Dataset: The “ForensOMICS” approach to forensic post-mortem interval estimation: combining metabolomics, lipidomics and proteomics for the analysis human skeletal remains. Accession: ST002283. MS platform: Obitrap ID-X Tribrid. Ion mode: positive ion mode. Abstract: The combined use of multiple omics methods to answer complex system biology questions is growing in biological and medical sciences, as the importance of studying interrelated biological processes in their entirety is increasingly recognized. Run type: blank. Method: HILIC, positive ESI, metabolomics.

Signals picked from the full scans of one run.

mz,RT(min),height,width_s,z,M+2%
746.530,5.74,4.4e4,8,-,-
705.512,5.74,4.2e4,15,-,-
423.777,5.74,4.0e4,5,-,-
553.354,5.74,3.9e4,6,-,-
479.643,5.74,3.8e4,7,-,-
558.917,5.74,3.7e4,11,-,-
378.358,5.74,3.6e4,10,-,-
499.314,5.74,3.4e4,8,-,-
768.544,5.74,3.2e4,5,-,-
201.240,5.74,3.1e4,10,-,-
228.232,5.74,2.9e4,6,-,-
173.458,5.75,1.0e5,8,-,-
202.180,5.75,8.1e4,12,-,-
241.705,5.75,4.9e4,16,-,-
607.457,5.76,5.7e4,11,-,-
600.468,5.76,4.7e4,8,-,-
651.985,5.76,4.5e4,8,-,-
888.611,5.76,3.8e4,9,-,-
672.410,5.77,2.4e4,9,-,-
303.883,5.78,6.2e4,12,-,-
410.788,5.78,3.2e4,7,-,-
342.212,5.79,2.8e4,8,-,-
354.285,5.80,2.8e4,20,-,-
696.011,5.81,3.3e4,3,-,-
741.467,5.81,3.3e4,5,-,-
251.000,5.83,3.8e4,12,-,-
528.907,5.83,3.3e4,4,-,-
553.486,5.83,3.1e4,5,-,-
138.066,5.83,3.1e4,14,-,-
439.382,5.84,2.5e4,6,-,-
289.237,5.85,4.4e4,16,-,-
614.447,5.85,3.7e4,2,-,-
440.322,5.85,3.0e4,7,-,-
430.264,5.86,3.7e4,4,-,-
279.159,5.87,3.8e4,5,-,-
583.409,5.89,1.4e5,2,-,-
910.123,5.89,8.1e4,4,-,-
629.470,5.89,7.5e4,2,-,-
641.072,5.89,5.8e4,9,-,-
724.519,5.89,4.7e4,3,-,-
